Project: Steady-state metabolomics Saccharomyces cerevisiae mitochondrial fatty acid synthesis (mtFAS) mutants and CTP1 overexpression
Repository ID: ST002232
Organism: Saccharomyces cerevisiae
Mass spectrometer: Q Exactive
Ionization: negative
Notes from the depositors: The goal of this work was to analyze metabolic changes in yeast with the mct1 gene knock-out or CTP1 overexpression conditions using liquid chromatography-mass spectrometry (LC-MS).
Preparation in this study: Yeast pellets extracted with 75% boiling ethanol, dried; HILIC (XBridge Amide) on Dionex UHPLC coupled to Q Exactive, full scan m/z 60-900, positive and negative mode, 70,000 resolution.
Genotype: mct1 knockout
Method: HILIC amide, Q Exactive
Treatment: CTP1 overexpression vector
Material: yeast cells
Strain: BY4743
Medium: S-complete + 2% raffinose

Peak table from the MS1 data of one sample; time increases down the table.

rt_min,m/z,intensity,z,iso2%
10.03,115.921,5.5e6,-,-
10.04,414.082,2.2e6,-,-
10.06,100.934,2.4e6,-,-
10.06,412.087,5.1e6,-,-
10.07,259.091,9.8e6,1,-
10.07,119.055,5.3e6,1,-
10.07,275.089,3.2e6,1,-
10.07,275.065,3.2e6,-,-
10.07,174.041,1.9e6,-,-
10.07,99.926,1.5e6,-,-
10.07,293.029,6.2e6,-,-
10.07,486.158,4.5e6,1,-
10.07,295.024,2.3e6,1,-
10.07,114.056,1.8e6,1,-
10.09,155.976,1.9e6,-,-
10.10,203.029,3.3e6,1,-
10.12,72.009,1.0e7,-,-
10.12,758.047,1.5e6,-,-
10.13,106.041,6.2e6,-,-
10.13,229.047,1.7e6,-,-
10.13,118.055,2.0e6,-,-
10.18,72.009,7.9e6,-,-
10.25,106.041,4.0e6,-,-
10.27,146.966,1.8e6,-,-
10.34,106.041,5.0e6,-,-
10.35,74.027,1.3e6,-,-
10.38,130.051,1.4e6,-,-
10.42,242.080,8.8e6,-,-
10.43,127.052,1.8e6,-,-
10.43,261.073,5.0e6,-,-
10.44,386.094,1.8e6,-,-
10.45,194.906,5.1e6,-,-
10.49,74.027,4.0e6,-,-
10.50,115.921,3.1e6,-,-
10.51,258.182,2.8e6,-,-
10.53,74.027,4.6e6,-,-
10.54,106.041,3.1e6,-,-
10.58,377.086,7.8e6,-,-
10.58,379.082,2.6e6,1,-
10.59,460.167,2.0e6,-,-
10.60,506.155,4.2e6,1,5
10.60,116.929,2.9e6,-,-
10.62,88.041,4.5e6,-,-
10.64,416.141,1.9e6,1,-
10.68,584.197,1.3e6,-,-
10.70,261.073,1.4e6,-,-
10.72,106.041,4.3e6,-,-
10.72,387.115,2.5e6,-,-
10.72,179.056,1.6e6,-,-
10.72,276.025,1.3e6,-,-
10.72,128.040,3.6e6,-,-
10.73,331.948,3.8e6,-,-
10.73,178.885,1.7e6,-,-
10.74,274.025,3.8e6,-,-
10.74,429.016,2.9e6,-,-
10.74,388.966,1.6e6,1,-
10.74,455.197,1.5e6,-,-
10.75,483.116,4.8e6,1,-
10.75,106.041,2.1e6,-,-
10.75,600.299,1.9e6,1,-
10.76,224.926,1.5e6,-,-
10.76,128.040,7.1e6,-,-
10.77,263.071,3.4e6,1,-
10.77,510.144,1.8e6,-,-
10.78,482.120,1.6e6,-,-
10.79,146.040,1.7e6,-,-
10.80,114.056,1.8e6,-,-
10.80,89.025,3.4e6,-,-
10.81,267.011,6.4e6,-,-
10.81,472.149,3.1e6,1,-
10.81,176.057,1.8e6,-,-
10.82,454.193,6.1e6,-,-
10.82,106.041,4.0e6,-,-
10.82,411.006,3.4e6,-,-
10.82,231.099,1.6e6,-,-
10.83,127.052,9.9e6,-,-
10.84,401.948,1.5e6,-,-
10.84,146.040,3.5e6,-,-
10.84,404.948,1.8e6,-,-
10.84,248.078,1.5e6,-,-
10.84,87.009,1.5e6,-,-
10.84,151.985,1.4e6,-,-
10.84,464.947,1.3e6,1,-
10.85,407.947,2.6e6,-,-
10.85,168.028,2.2e6,-,-
10.86,134.018,6.3e6,-,-
10.86,337.023,4.3e6,-,-
10.86,309.996,2.5e6,-,-
10.86,310.989,1.3e6,-,-
10.87,488.180,3.7e6,1,-
10.87,109.041,2.1e6,-,-
10.87,405.946,1.6e6,-,-
10.87,158.046,1.5e6,-,-
10.87,499.076,4.7e6,-,-
10.87,72.993,1.9e6,-,-
10.87,291.985,6.0e6,-,-
10.87,314.097,2.3e6,-,-
10.87,406.963,1.3e6,-,-
10.88,114.056,1.8e6,-,-
10.88,406.948,1.4e6,-,-
10.89,100.934,6.1e6,-,-
10.90,292.978,2.9e6,-,-
10.90,236.988,1.7e6,-,-
10.90,191.020,1.5e6,-,-
10.90,353.037,1.3e6,-,-
10.90,192.981,1.3e6,-,-
10.91,245.971,6.4e6,-,-
10.91,146.041,7.6e6,-,-
10.91,292.986,2.1e6,-,-
10.91,115.921,9.3e6,-,-
10.91,297.022,8.3e6,-,-
10.91,368.959,7.4e6,1,-
10.91,135.019,1.8e6,-,-
10.91,106.041,1.6e6,-,-
10.92,336.039,2.8e6,-,-
10.92,408.151,1.8e6,-,-
10.92,111.009,1.4e6,-,-
10.92,146.065,4.5e6,-,-
10.93,227.961,3.3e6,-,-
10.93,109.041,2.3e6,-,-
10.94,146.040,5.6e6,-,-
10.94,331.055,5.1e6,1,10
10.94,125.036,2.5e6,-,-
10.94,400.001,1.5e6,-,-
10.94,116.921,1.3e6,-,-
10.94,348.034,1.8e6,-,-
10.94,182.987,1.7e6,-,-
10.95,174.971,8.8e6,-,-
10.95,286.002,4.3e6,-,-
10.95,131.046,4.2e6,-,-
10.95,351.014,1.6e6,-,-
10.95,96.960,1.3e6,-,-
10.96,697.147,2.2e6,1,-
10.96,411.083,2.1e6,-,-
10.97,106.041,2.8e6,-,-
10.97,109.041,2.4e6,-,-
10.97,128.031,2.0e6,-,-
10.97,146.065,4.8e6,1,-
10.97,316.084,1.5e6,-,-
10.97,72.009,1.4e6,-,-
10.98,305.016,1.8e6,-,-
10.98,696.144,8.6e6,-,-
10.98,101.025,1.4e6,-,-
10.99,82.030,1.3e6,-,-
10.99,349.019,4.6e6,-,-
11.00,133.018,1.0e7,-,-
11.00,383.104,3.7e6,1,-
11.00,315.069,2.0e6,-,-
11.00,84.046,1.9e6,-,-
11.00,504.172,1.7e6,-,-
11.01,130.040,2.9e6,-,-
11.01,184.971,2.3e6,-,-
11.01,164.002,1.3e6,-,-
11.01,165.960,3.9e6,-,-
11.01,147.043,3.8e6,1,-
11.01,99.926,3.6e6,-,-
11.01,162.041,2.9e6,-,-
11.01,103.060,7.2e6,-,-
11.01,289.013,3.2e6,-,-
11.02,148.050,7.0e6,-,-
11.02,245.046,2.0e6,-,-
11.02,100.041,1.4e6,-,-
11.02,188.002,1.3e6,-,-
11.03,246.043,6.7e6,-,-
11.03,111.020,2.3e6,-,-
11.03,228.064,1.7e6,-,-
11.03,334.019,1.5e6,-,-
11.04,306.076,7.7e6,-,-
11.04,114.056,2.1e6,-,-
11.05,111.020,2.2e6,-,-
11.05,336.998,1.3e6,-,-
11.05,241.012,1.3e6,-,-
11.05,288.120,2.8e6,-,-
11.06,133.034,1.0e7,-,-
11.06,262.002,6.2e6,-,-
11.06,350.016,2.7e6,-,-
11.07,280.013,1.3e6,-,-
11.07,357.035,6.0e6,-,-
11.07,131.051,2.0e6,-,-
11.08,102.059,2.4e6,-,-
11.08,359.030,2.2e6,-,-
11.08,335.017,1.6e6,-,-
11.09,301.065,3.9e6,1,-
11.09,335.003,3.2e6,-,-
11.10,133.018,9.7e6,1,-
11.10,317.039,1.9e6,-,-
11.10,104.037,1.4e6,-,-
11.10,312.029,1.3e6,-,-
11.10,106.041,2.4e6,-,-
11.11,95.025,3.8e6,-,-
11.11,111.009,1.5e6,-,-
11.11,133.018,9.9e6,-,-
11.11,85.030,3.4e6,-,-
11.12,112.938,2.7e6,-,-
11.12,70.030,1.4e6,-,-
11.12,358.033,5.2e6,-,-
11.12,440.177,2.3e6,-,-
11.13,336.001,6.5e6,-,-
11.13,253.987,2.8e6,-,-
11.13,173.009,2.1e6,-,-
